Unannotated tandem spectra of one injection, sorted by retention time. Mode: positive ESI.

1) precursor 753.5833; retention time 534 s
++++ (60-100%): m/z 184.0696
++ (5-25%): m/z 694.5150; 570.5213; 146.9759; 753.5886; 695.4623; 695.5189
+ (0-5%): m/z 571.5247; 571.4753; 185.0739

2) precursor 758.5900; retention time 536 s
++++ (60-100%): m/z 184.0694
+++ (25-60%): m/z 758.5912
++ (5-25%): m/z 185.0722

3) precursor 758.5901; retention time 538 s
++++ (60-100%): m/z 184.0695
+++ (25-60%): m/z 758.5933
++ (5-25%): m/z 185.0723

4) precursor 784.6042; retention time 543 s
++++ (60-100%): m/z 184.0691; 784.6085
++ (5-25%): m/z 185.0746; 782.5751

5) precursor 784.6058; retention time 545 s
++++ (60-100%): m/z 184.0695; 784.6086
++ (5-25%): m/z 185.0732
+ (0-5%): m/z 782.5871

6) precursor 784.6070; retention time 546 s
++++ (60-100%): m/z 184.0691; 784.6096
++ (5-25%): m/z 185.0723

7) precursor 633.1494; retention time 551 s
++++ (60-100%): m/z 633.1496
++ (5-25%): m/z 294.8631; 158.9602; 264.2677
+ (0-5%): m/z 226.8733; 362.8553; 200.9483; 289.9102

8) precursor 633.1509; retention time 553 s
++++ (60-100%): m/z 633.1489
++ (5-25%): m/z 184.8857; 264.2656
+ (0-5%): m/z 294.8672; 200.9504; 226.9526; 226.8739

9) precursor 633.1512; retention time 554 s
++++ (60-100%): m/z 633.1508
++ (5-25%): m/z 158.9587
+ (0-5%): m/z 357.0642; 184.8824; 226.8779; 362.8420

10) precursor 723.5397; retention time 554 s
++++ (60-100%): m/z 184.0696
+++ (25-60%): m/z 666.4835; 542.4908; 540.4771; 664.4681
++ (5-25%): m/z 723.5442; 146.9773; 667.4862; 665.4698; 543.4964

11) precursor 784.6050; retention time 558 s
++++ (60-100%): m/z 184.0692; 784.6072
++ (5-25%): m/z 185.0741; 679.5211; 725.5573; 782.5742
+ (0-5%): m/z 666.4823; 327.2905; 729.4910

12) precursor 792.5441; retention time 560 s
++++ (60-100%): m/z 184.0697
++ (5-25%): m/z 651.5358; 725.5573; 666.4822; 731.4992; 146.9767; 790.5717; 732.5020; 542.4901; 667.4876

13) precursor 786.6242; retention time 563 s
++++ (60-100%): m/z 786.6236
++ (5-25%): m/z 784.6084; 184.0690
+ (0-5%): m/z 680.5299; 146.9771; 731.4962; 725.5581; 185.0746; 542.4939; 729.4778

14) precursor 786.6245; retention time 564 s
++++ (60-100%): m/z 786.6239
++ (5-25%): m/z 184.0692; 784.6085
+ (0-5%): m/z 731.4965; 680.5281; 522.3836; 146.9762; 729.4822; 542.4903; 725.5537

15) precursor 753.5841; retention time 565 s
++++ (60-100%): m/z 184.0691
++ (5-25%): m/z 146.9755; 694.5169; 570.5212; 571.4707; 359.2555; 753.5936; 571.5219; 695.5154; 692.4986

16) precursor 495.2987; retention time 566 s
++++ (60-100%): m/z 495.3008
++ (5-25%): m/z 184.8850; 158.9570; 90.9675; 242.8437; 226.9546; 184.0707; 493.2235
+ (0-5%): m/z 123.0331

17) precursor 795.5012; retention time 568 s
++++ (60-100%): m/z 184.0692
+++ (25-60%): m/z 795.5005
++ (5-25%): m/z 666.4842; 725.5562; 542.4908; 651.5322; 517.2756; 726.5577; 667.4894; 652.5424

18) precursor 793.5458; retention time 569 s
++++ (60-100%): m/z 184.0692
++ (5-25%): m/z 725.5569; 666.4855; 651.5375; 542.4908; 731.4975; 726.5585; 732.5050; 667.4846; 790.5721

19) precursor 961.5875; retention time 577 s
++++ (60-100%): m/z 961.5865
++ (5-25%): m/z 659.3618
+ (0-5%): m/z 660.3653; 705.3426; 725.5603; 706.3439; 661.3629; 726.5637; 264.2660

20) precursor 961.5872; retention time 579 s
++++ (60-100%): m/z 961.5832
++ (5-25%): m/z 659.3635
+ (0-5%): m/z 725.5574; 821.5209; 226.9515; 705.3514; 660.3694; 822.5265; 666.4849; 726.5618

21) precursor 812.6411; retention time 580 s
++++ (60-100%): m/z 812.6403; 184.0692
++ (5-25%): m/z 264.2672; 810.6236; 616.6039; 185.0741
+ (0-5%): m/z 634.6138; 809.5920; 282.2781; 706.5475

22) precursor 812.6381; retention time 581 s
++++ (60-100%): m/z 812.6381; 184.0688
+++ (25-60%): m/z 264.2671
++ (5-25%): m/z 810.6226; 185.0711; 616.6021; 634.6086; 809.6165; 282.2775; 706.5406

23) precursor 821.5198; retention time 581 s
++++ (60-100%): m/z 821.5175; 184.0701
+++ (25-60%): m/z 819.5115; 305.9795
++ (5-25%): m/z 479.2151; 226.9488; 341.3028; 517.2764; 461.2674; 461.1993

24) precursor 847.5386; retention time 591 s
++++ (60-100%): m/z 847.5336
++ (5-25%): m/z 543.2919; 666.6407; 545.3070; 184.0697; 282.2786; 226.9469; 200.9483; 336.9268; 684.6564

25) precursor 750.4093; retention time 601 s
++++ (60-100%): m/z 709.3804
+++ (25-60%): m/z 711.3794; 710.3815
++ (5-25%): m/z 184.0690; 712.3863; 385.2763; 216.9204
+ (0-5%): m/z 570.5106; 146.9768

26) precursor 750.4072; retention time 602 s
++++ (60-100%): m/z 709.3812
+++ (25-60%): m/z 711.3816; 710.3861
++ (5-25%): m/z 712.3801; 184.0692; 226.9462; 385.2745

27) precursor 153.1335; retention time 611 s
++++ (60-100%): m/z 153.1333
++ (5-25%): m/z 96.0717; 98.0761

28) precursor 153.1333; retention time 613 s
++++ (60-100%): m/z 153.1337
++ (5-25%): m/z 96.0724
+ (0-5%): m/z 125.1016

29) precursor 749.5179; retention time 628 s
++++ (60-100%): m/z 749.5178
++ (5-25%): m/z 495.2922; 216.9191; 184.0698
+ (0-5%): m/z 709.3864; 496.3033; 226.9466; 710.3784; 158.9595; 352.7998

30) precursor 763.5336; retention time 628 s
++++ (60-100%): m/z 763.5320
+++ (25-60%): m/z 226.9491
++ (5-25%): m/z 760.6105; 657.5446; 495.2939; 158.9590; 509.3118; 761.6140; 184.0688; 496.2980

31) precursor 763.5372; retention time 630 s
++++ (60-100%): m/z 226.9492; 763.5320
+++ (25-60%): m/z 158.9584; 657.5390
++ (5-25%): m/z 760.6099; 658.5434; 761.6090; 184.0686; 90.9671; 216.9205

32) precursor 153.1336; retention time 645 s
++++ (60-100%): m/z 153.1329
++ (5-25%): m/z 96.0733; 125.1019; 111.0848
+ (0-5%): m/z 98.0747

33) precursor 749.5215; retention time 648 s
++++ (60-100%): m/z 749.5165
++ (5-25%): m/z 495.2917; 226.9486; 216.9188; 184.0702; 200.9480
+ (0-5%): m/z 496.2964; 218.9172; 686.6091; 311.2558

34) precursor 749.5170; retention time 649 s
++++ (60-100%): m/z 749.5179
++ (5-25%): m/z 495.2922; 226.9489; 216.9201; 184.0681; 496.2951; 158.9577
+ (0-5%): m/z 688.6312; 311.2541; 200.9476

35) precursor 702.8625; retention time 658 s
++++ (60-100%): m/z 226.9486
++ (5-25%): m/z 158.9584; 184.0686; 362.9250; 90.9677; 430.9142; 227.9533
+ (0-5%): m/z 294.9393

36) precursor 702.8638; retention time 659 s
++++ (60-100%): m/z 226.9486
+++ (25-60%): m/z 158.9592
++ (5-25%): m/z 184.0698; 362.9255; 90.9678; 200.9476; 294.9378
+ (0-5%): m/z 227.9523

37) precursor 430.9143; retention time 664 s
++++ (60-100%): m/z 158.9591; 90.9678
+++ (25-60%): m/z 226.9496

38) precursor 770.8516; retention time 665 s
++++ (60-100%): m/z 226.9493
+++ (25-60%): m/z 158.9599; 362.9260
++ (5-25%): m/z 430.9138; 184.0695; 704.6161
+ (0-5%): m/z 294.9332

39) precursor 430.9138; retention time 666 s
++++ (60-100%): m/z 158.9592; 90.9676
+++ (25-60%): m/z 226.9486

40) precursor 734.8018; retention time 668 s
++++ (60-100%): m/z 226.9483
+++ (25-60%): m/z 158.9585
++ (5-25%): m/z 362.9263; 430.9118; 90.9687; 294.9366
+ (0-5%): m/z 598.5188

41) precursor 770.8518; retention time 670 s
++++ (60-100%): m/z 226.9492
++ (5-25%): m/z 362.9258; 158.9594; 430.9113; 184.0696; 704.6148
+ (0-5%): m/z 294.9393

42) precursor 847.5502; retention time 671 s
++++ (60-100%): m/z 779.5656
+++ (25-60%): m/z 780.5695
++ (5-25%): m/z 226.9476; 200.9495; 781.5762; 336.9258; 158.9587; 90.9675; 523.3264; 430.9125

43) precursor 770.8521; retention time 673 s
++++ (60-100%): m/z 226.9489
++ (5-25%): m/z 362.9260; 158.9594; 430.9127; 294.9378; 704.6169; 227.9536
+ (0-5%): m/z 184.0684

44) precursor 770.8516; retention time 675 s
++++ (60-100%): m/z 226.9489
++ (5-25%): m/z 362.9272; 158.9593; 430.9124; 704.6165; 700.6236
+ (0-5%): m/z 294.9379

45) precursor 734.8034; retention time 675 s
++++ (60-100%): m/z 226.9491
+++ (25-60%): m/z 158.9593
++ (5-25%): m/z 362.9252; 90.9678
+ (0-5%): m/z 227.9556

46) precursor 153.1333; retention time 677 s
++++ (60-100%): m/z 153.1335
++ (5-25%): m/z 96.0722; 125.1015
+ (0-5%): m/z 111.0837; 79.0425; 97.0690

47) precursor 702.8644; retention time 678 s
++++ (60-100%): m/z 226.9489
++ (5-25%): m/z 158.9594; 362.9247; 184.0696; 430.9120; 294.9380

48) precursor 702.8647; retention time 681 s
++++ (60-100%): m/z 226.9485
++ (5-25%): m/z 158.9596; 362.9250; 184.0690; 430.9156; 227.9512
+ (0-5%): m/z 90.9676

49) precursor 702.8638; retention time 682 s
++++ (60-100%): m/z 226.9489
+++ (25-60%): m/z 158.9589
++ (5-25%): m/z 362.9244; 184.0690; 90.9684; 430.9133
+ (0-5%): m/z 294.9377

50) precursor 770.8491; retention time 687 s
++++ (60-100%): m/z 226.9488
++ (5-25%): m/z 362.9251; 158.9588; 430.9142; 294.9355

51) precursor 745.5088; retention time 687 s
++++ (60-100%): m/z 83.0511; 200.9489
+++ (25-60%): m/z 336.9254; 226.9490; 270.9759
++ (5-25%): m/z 158.9596; 404.9182; 362.9308; 184.0679; 216.9202

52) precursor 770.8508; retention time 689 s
++++ (60-100%): m/z 226.9484
++ (5-25%): m/z 158.9589; 362.9253; 430.9133; 90.9676; 294.9376

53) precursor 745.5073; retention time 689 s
++++ (60-100%): m/z 200.9497; 83.0511
+++ (25-60%): m/z 226.9477; 336.9277
++ (5-25%): m/z 404.9128; 270.9758; 158.9586; 745.5017; 184.0689; 134.9981

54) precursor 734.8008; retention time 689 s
++++ (60-100%): m/z 226.9488
++ (5-25%): m/z 158.9593; 362.9283; 90.9674; 430.9135
+ (0-5%): m/z 294.9380

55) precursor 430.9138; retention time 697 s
++++ (60-100%): m/z 158.9587; 90.9677
+++ (25-60%): m/z 226.9487

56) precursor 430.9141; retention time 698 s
++++ (60-100%): m/z 158.9591; 90.9678
+++ (25-60%): m/z 226.9491

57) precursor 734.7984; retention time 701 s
++++ (60-100%): m/z 226.9487
++ (5-25%): m/z 158.9595; 362.9244; 90.9671; 430.9133; 294.9358; 227.9494

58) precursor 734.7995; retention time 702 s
++++ (60-100%): m/z 226.9493
+++ (25-60%): m/z 158.9591
++ (5-25%): m/z 362.9263; 90.9673; 430.9136; 294.9345
+ (0-5%): m/z 227.9528

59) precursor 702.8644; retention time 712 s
++++ (60-100%): m/z 226.9490
++ (5-25%): m/z 158.9589; 362.9260; 90.9684; 294.9386; 430.9137
+ (0-5%): m/z 227.9536

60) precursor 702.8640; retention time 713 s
++++ (60-100%): m/z 226.9490
+++ (25-60%): m/z 158.9588
++ (5-25%): m/z 362.9255; 430.9128; 90.9672; 294.9389
+ (0-5%): m/z 227.9520

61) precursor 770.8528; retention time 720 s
++++ (60-100%): m/z 226.9486
++ (5-25%): m/z 362.9258; 158.9590; 430.9134; 294.9373; 90.9688

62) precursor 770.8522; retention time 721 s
++++ (60-100%): m/z 226.9494
++ (5-25%): m/z 362.9258; 158.9592; 430.9162; 90.9677; 294.9363
+ (0-5%): m/z 702.6356; 227.9512

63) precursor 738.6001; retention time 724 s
++++ (60-100%): m/z 670.6111
+++ (25-60%): m/z 671.6158; 226.9496
++ (5-25%): m/z 672.6179; 158.9583
+ (0-5%): m/z 362.9263

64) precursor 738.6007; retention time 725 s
++++ (60-100%): m/z 670.6116
+++ (25-60%): m/z 671.6132; 226.9490
++ (5-25%): m/z 158.9586; 672.6178
+ (0-5%): m/z 90.9677; 430.9087

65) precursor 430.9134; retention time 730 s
++++ (60-100%): m/z 158.9589; 90.9677
+++ (25-60%): m/z 226.9489
+ (0-5%): m/z 159.9631

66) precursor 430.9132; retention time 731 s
++++ (60-100%): m/z 158.9594; 90.9676
+++ (25-60%): m/z 226.9484

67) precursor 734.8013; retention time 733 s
++++ (60-100%): m/z 226.9485
+++ (25-60%): m/z 158.9593
++ (5-25%): m/z 670.6079; 362.9257; 90.9669; 430.9142; 691.5032
+ (0-5%): m/z 671.6164; 227.9509

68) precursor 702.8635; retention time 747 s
++++ (60-100%): m/z 226.9489
++ (5-25%): m/z 158.9592; 362.9261; 430.9135; 90.9679; 184.0693
+ (0-5%): m/z 294.9376; 227.9525

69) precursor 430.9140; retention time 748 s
++++ (60-100%): m/z 158.9592; 90.9677
+++ (25-60%): m/z 226.9489

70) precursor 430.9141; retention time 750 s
++++ (60-100%): m/z 158.9590; 90.9677
+++ (25-60%): m/z 226.9489

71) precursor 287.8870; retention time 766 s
++++ (60-100%): m/z 226.8908
+++ (25-60%): m/z 190.8687; 208.8795; 172.8583
++ (5-25%): m/z 179.8777; 197.8845; 215.8984; 200.8666; 110.0633; 84.9488

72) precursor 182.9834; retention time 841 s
++++ (60-100%): m/z 97.9616; 113.9573
+++ (25-60%): m/z 118.9376
++ (5-25%): m/z 131.9693; 112.9493; 136.9491; 116.9656; 141.9553; 148.9736; 130.9612

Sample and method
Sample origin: Kyphosus hawaiiensis
MS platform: maXis
Preparation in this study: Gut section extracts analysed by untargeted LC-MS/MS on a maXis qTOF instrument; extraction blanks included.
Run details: treatment: mixed Sargassum and Gracilaria diet; material: stomach; setting: farmed
Study: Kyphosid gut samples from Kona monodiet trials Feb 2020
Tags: fish, seaweed, digestion, metabolomics
MassIVE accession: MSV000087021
